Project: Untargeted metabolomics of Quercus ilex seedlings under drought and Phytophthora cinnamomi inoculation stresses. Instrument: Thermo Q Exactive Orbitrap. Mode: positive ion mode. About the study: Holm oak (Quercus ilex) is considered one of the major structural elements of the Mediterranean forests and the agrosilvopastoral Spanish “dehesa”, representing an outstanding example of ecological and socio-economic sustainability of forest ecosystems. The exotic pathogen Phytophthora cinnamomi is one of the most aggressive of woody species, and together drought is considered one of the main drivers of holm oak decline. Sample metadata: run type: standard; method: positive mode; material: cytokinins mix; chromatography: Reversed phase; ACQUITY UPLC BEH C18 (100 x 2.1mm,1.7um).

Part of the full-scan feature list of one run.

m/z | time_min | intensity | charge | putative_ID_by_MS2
119.055 | 12.88 | 4.2e6 | - |
137.066 | 12.88 | 3.8e6 | - |
125.986 | 12.89 | 1.3e7 | - |
185.114 | 12.89 | 7.9e6 | - |
129.052 | 12.89 | 7.7e6 | - |
101.008 | 12.91 | 1.5e7 | 1 |
152.947 | 12.91 | 6.2e6 | - |
157.083 | 12.91 | 3.4e6 | - |
199.130 | 12.91 | 1.8e6 | - |
185.042 | 12.92 | 2.8e6 | - |
216.979 | 12.93 | 1.9e7 | - |
236.944 | 12.93 | 3.4e6 | - |
204.918 | 12.93 | 2.5e6 | - |
252.960 | 12.93 | 1.9e6 | - |
120.966 | 12.94 | 4.9e6 | - |
236.071 | 12.94 | 2.8e6 | - |
116.143 | 12.94 | 2.5e6 | - |
134.038 | 12.96 | 4.6e6 | - |
116.982 | 12.96 | 1.6e6 | - |
125.986 | 12.97 | 1.5e7 | - |
155.068 | 12.98 | 1.9e7 | 1 |
183.099 | 12.98 | 5.5e6 | - |
116.986 | 12.99 | 2.7e8 | - |
84.959 | 12.99 | 4.2e7 | - |
134.996 | 12.99 | 2.3e7 | - |
139.073 | 12.99 | 5.0e6 | - |
162.991 | 13.01 | 3.4e6 | - |
246.943 | 13.02 | 4.2e6 | - |
278.970 | 13.03 | 1.7e6 | - |
182.029 | 13.04 | 3.4e6 | - |
163.027 | 13.04 | 2.3e6 | - |
186.968 | 13.04 | 2.2e6 | - |
214.917 | 13.04 | 1.5e6 | - |
87.080 | 13.06 | 8.8e7 | - | C5H11O+
117.989 | 13.06 | 7.8e6 | - |
164.977 | 13.06 | 2.2e6 | - |
131.001 | 13.06 | 1.7e6 | - |
304.894 | 13.06 | 1.7e6 | - |
88.075 | 13.06 | 1.6e6 | - |
181.038 | 13.07 | 2.8e7 | - |
174.028 | 13.07 | 6.8e6 | 1 |
233.009 | 13.07 | 3.7e6 | - |
214.963 | 13.07 | 2.6e6 | - |
149.006 | 13.07 | 2.5e6 | - |
118.990 | 13.07 | 2.3e6 | - |
298.877 | 13.07 | 2.0e6 | - |
209.984 | 13.07 | 1.9e6 | - |
173.029 | 13.08 | 8.5e7 | 1 |
153.005 | 13.08 | 1.0e7 | - |
171.033 | 13.08 | 9.8e6 | - |
167.022 | 13.08 | 9.5e6 | - |
168.957 | 13.08 | 8.6e6 | - |
102.970 | 13.08 | 5.4e6 | - |
203.059 | 13.08 | 2.7e6 | - |
263.080 | 13.08 | 2.7e6 | - |
141.002 | 13.08 | 2.5e6 | - |
236.907 | 13.08 | 2.4e6 | - |
116.986 | 13.09 | 3.4e8 | - |
84.959 | 13.09 | 5.5e7 | - |
200.983 | 13.09 | 2.2e7 | 1 |
134.958 | 13.09 | 5.6e6 | - |
120.994 | 13.09 | 3.1e6 | - |
143.997 | 13.09 | 2.4e6 | - |
123.982 | 13.09 | 2.3e6 | - |
235.085 | 13.09 | 2.0e6 | - |
338.232 | 13.09 | 1.7e6 | - |
149.012 | 13.10 | 3.8e8 | 1 |
134.996 | 13.10 | 2.9e7 | - |
158.012 | 13.10 | 2.8e7 | 1 |
125.986 | 13.10 | 2.1e7 | 1 |
103.006 | 13.10 | 1.8e7 | - |
177.007 | 13.10 | 1.4e7 | 1 |
144.981 | 13.10 | 9.1e6 | - |
205.987 | 13.10 | 8.8e6 | - |
172.032 | 13.10 | 8.6e6 | 1 |
121.017 | 13.10 | 6.1e6 | - |
88.991 | 13.10 | 4.4e6 | - |
314.887 | 13.10 | 4.3e6 | - |
132.983 | 13.10 | 3.8e6 | - |
191.023 | 13.10 | 2.6e6 | - |
322.951 | 13.10 | 2.3e6 | - |
127.964 | 13.10 | 2.1e6 | - |
160.990 | 13.10 | 1.9e6 | - |
118.964 | 13.10 | 1.7e6 | - |
182.023 | 13.12 | 2.0e7 | 1 |
262.916 | 13.12 | 1.5e7 | 1 |
177.980 | 13.12 | 1.4e7 | - |
168.980 | 13.12 | 1.1e7 | - |
130.987 | 13.12 | 9.7e6 | - |
192.008 | 13.12 | 8.5e6 | - |
70.980 | 13.12 | 6.1e6 | - |
184.985 | 13.12 | 5.5e6 | - |
131.975 | 13.12 | 4.9e6 | - |
133.958 | 13.12 | 4.7e6 | - |
139.963 | 13.12 | 4.7e6 | - |
230.889 | 13.12 | 3.5e6 | - |
150.969 | 13.13 | 1.5e7 | - |
171.989 | 13.13 | 9.2e6 | - |
121.987 | 13.13 | 6.3e6 | - |
294.942 | 13.13 | 6.1e6 | - |
88.968 | 13.13 | 5.7e6 | - |
155.029 | 13.13 | 5.1e6 | - |
115.075 | 13.13 | 4.9e6 | - |
159.969 | 13.13 | 4.9e6 | - |
160.953 | 13.13 | 4.8e6 | - |
141.050 | 13.13 | 3.8e6 | - |
199.011 | 13.13 | 3.7e6 | - |
168.919 | 13.13 | 2.8e6 | - |
145.954 | 13.13 | 2.7e6 | - |
270.910 | 13.13 | 2.6e6 | - |
162.006 | 13.13 | 2.5e6 | - |
186.981 | 13.13 | 2.4e6 | - |
279.052 | 13.13 | 2.4e6 | - |
179.978 | 13.13 | 2.2e6 | - |
206.011 | 13.13 | 2.1e6 | - |
330.859 | 13.13 | 2.0e6 | - |
217.083 | 13.13 | 2.0e6 | - |
208.011 | 13.13 | 1.9e6 | - |
190.038 | 13.13 | 1.8e6 | - |
87.960 | 13.13 | 1.7e6 | - |
220.891 | 13.13 | 1.7e6 | - |
142.959 | 13.13 | 1.7e6 | - |
164.984 | 13.14 | 4.8e8 | 1 |
118.979 | 13.14 | 2.1e8 | 1 |
132.958 | 13.14 | 1.8e8 | 1 |
173.985 | 13.14 | 1.4e8 | 1 |
141.958 | 13.14 | 7.4e7 | 1 |
127.979 | 13.14 | 4.0e7 | 1 |
162.989 | 13.14 | 2.8e7 | 1 |
160.005 | 13.14 | 2.6e7 | - |
130.963 | 13.14 | 1.2e7 | - |
192.979 | 13.14 | 1.2e7 | - |
165.985 | 13.14 | 9.3e6 | - |
278.888 | 13.14 | 7.5e6 | - |
122.975 | 13.14 | 7.0e6 | - |
159.982 | 13.14 | 6.6e6 | - |
146.974 | 13.14 | 6.6e6 | - |
100.075 | 13.14 | 6.2e6 | - |
310.914 | 13.14 | 5.2e6 | - |
86.952 | 13.14 | 5.1e6 | - |
225.956 | 13.14 | 5.1e6 | - |
100.932 | 13.14 | 4.8e6 | - |
119.979 | 13.14 | 4.8e6 | - |
250.992 | 13.14 | 4.7e6 | - |
152.005 | 13.14 | 3.9e6 | - |
286.882 | 13.14 | 2.7e6 | - |
125.984 | 13.14 | 2.6e6 | - |
127.034 | 13.14 | 2.6e6 | - |
144.102 | 13.14 | 2.5e6 | - |
136.954 | 13.14 | 2.3e6 | - |
97.968 | 13.14 | 1.6e6 | - |
132.102 | 13.14 | 1.6e6 | - |
170.978 | 13.14 | 1.6e6 | - |
313.143 | 13.14 | 1.6e6 | - |
151.005 | 13.15 | 1.7e8 | 1 |
294.919 | 13.15 | 1.2e7 | - |
179.000 | 13.15 | 7.9e6 | - |
182.985 | 13.15 | 7.4e6 | - |
184.929 | 13.15 | 5.3e6 | - |
149.023 | 13.15 | 5.0e6 | - |
149.953 | 13.15 | 4.9e6 | - |
317.115 | 13.15 | 4.4e6 | - |
647.458 | 13.15 | 3.7e6 | 1 |
318.909 | 13.15 | 3.2e6 | 1 |
280.940 | 13.15 | 2.8e6 | - |
147.101 | 13.15 | 2.1e6 | - |
280.162 | 13.15 | 1.9e6 | - |
292.924 | 13.15 | 1.8e6 | - |
216.956 | 13.17 | 1.5e7 | - |
181.028 | 13.17 | 9.6e6 | - |
197.010 | 13.17 | 9.4e6 | - |
167.049 | 13.17 | 6.2e6 | - |
230.935 | 13.17 | 5.8e6 | - |
322.904 | 13.17 | 1.6e6 | - |
153.070 | 13.18 | 1.8e7 | 1 |
149.002 | 13.18 | 1.1e7 | - |
163.987 | 13.18 | 8.9e6 | - |
183.976 | 13.18 | 5.2e6 | 1 |
135.023 | 13.18 | 4.1e6 | - |
111.020 | 13.18 | 3.3e6 | - |
131.961 | 13.18 | 3.3e6 | - |
193.930 | 13.18 | 3.1e6 | - |
87.080 | 13.19 | 8.9e7 | 1 | C5H11O+
172.978 | 13.19 | 6.5e7 | - |
174.975 | 13.19 | 3.8e7 | 1 |
140.952 | 13.19 | 2.1e7 | - |
142.949 | 13.19 | 1.1e7 | 1 |
181.979 | 13.19 | 9.5e6 | - |
151.949 | 13.19 | 3.0e6 | - |
164.993 | 13.19 | 2.2e6 | - |
200.974 | 13.19 | 1.9e6 | - |
101.096 | 13.20 | 4.4e7 | 1 | C6H13O+
153.948 | 13.20 | 2.2e6 | - |
87.080 | 13.21 | 8.2e7 | 1 | C5H11O+
75.044 | 13.21 | 1.3e7 | - |
216.999 | 13.23 | 1.8e7 | 1 |
158.964 | 13.23 | 1.7e7 | - |
249.025 | 13.23 | 1.2e7 | - |
154.955 | 13.23 | 5.1e6 | - |
156.954 | 13.23 | 2.8e6 | - |
235.010 | 13.23 | 2.7e6 | - |
214.989 | 13.23 | 2.7e6 | - |
163.956 | 13.23 | 2.3e6 | - |
225.999 | 13.23 | 2.2e6 | - |
164.947 | 13.23 | 1.9e6 | - |
162.950 | 13.23 | 1.9e6 | - |
123.013 | 13.23 | 1.7e6 | - |
127.015 | 13.24 | 2.1e6 | - |
87.080 | 13.25 | 5.4e7 | - | C5H11O+
73.065 | 13.25 | 1.0e7 | 1 |
139.054 | 13.26 | 1.2e7 | - |
174.988 | 13.28 | 1.6e6 | - |
162.991 | 13.28 | 1.6e6 | - |
153.034 | 13.29 | 4.7e6 | - |
295.927 | 13.29 | 2.3e6 | - |
98.984 | 13.30 | 4.7e7 | - |
149.997 | 13.32 | 1.2e7 | - |
119.987 | 13.32 | 6.9e6 | 1 |
171.979 | 13.32 | 1.6e6 | - |
125.039 | 13.33 | 1.4e7 | - |
168.008 | 13.33 | 5.2e6 | - |
194.007 | 13.33 | 4.2e6 | 1 |
126.981 | 13.33 | 4.0e6 | - |
128.979 | 13.33 | 2.3e6 | - |
196.003 | 13.34 | 6.8e7 | 1 |
131.010 | 13.34 | 8.1e6 | - |
135.982 | 13.34 | 6.1e6 | - |
171.033 | 13.34 | 5.2e6 | - |
205.003 | 13.34 | 3.1e6 | - |
163.976 | 13.36 | 1.2e8 | 1 |
247.974 | 13.36 | 6.6e6 | - |
137.980 | 13.36 | 2.5e6 | - |
346.891 | 13.36 | 2.4e6 | - |
173.029 | 13.37 | 4.7e7 | 1 |
136.989 | 13.37 | 3.0e7 | 1 |
215.948 | 13.37 | 1.8e7 | 1 |
230.935 | 13.37 | 9.6e6 | - |
161.981 | 13.37 | 7.9e6 | - |
210.018 | 13.37 | 3.0e6 | - |
144.982 | 13.38 | 1.1e7 | 1 |
172.032 | 13.38 | 4.8e6 | 1 |
313.924 | 13.38 | 2.0e6 | - |
238.979 | 13.40 | 4.3e6 | - |
261.953 | 13.43 | 4.8e6 | - |
98.984 | 13.47 | 5.9e7 | - |
177.992 | 13.47 | 1.1e7 | - |
145.990 | 13.48 | 4.6e6 | - |
282.906 | 13.48 | 2.9e6 | - |
281.898 | 13.48 | 2.9e6 | - |
104.963 | 13.50 | 1.7e7 | - |
98.984 | 13.66 | 5.2e7 | - |
98.984 | 13.76 | 5.1e7 | - |
98.984 | 13.98 | 4.8e7 | - |
98.984 | 14.15 | 4.4e7 | - |
215.911 | 14.25 | 1.6e6 | - |
135.945 | 14.31 | 1.6e6 | - |
98.984 | 14.36 | 4.2e7 | - |
98.984 | 14.81 | 3.3e7 | - |
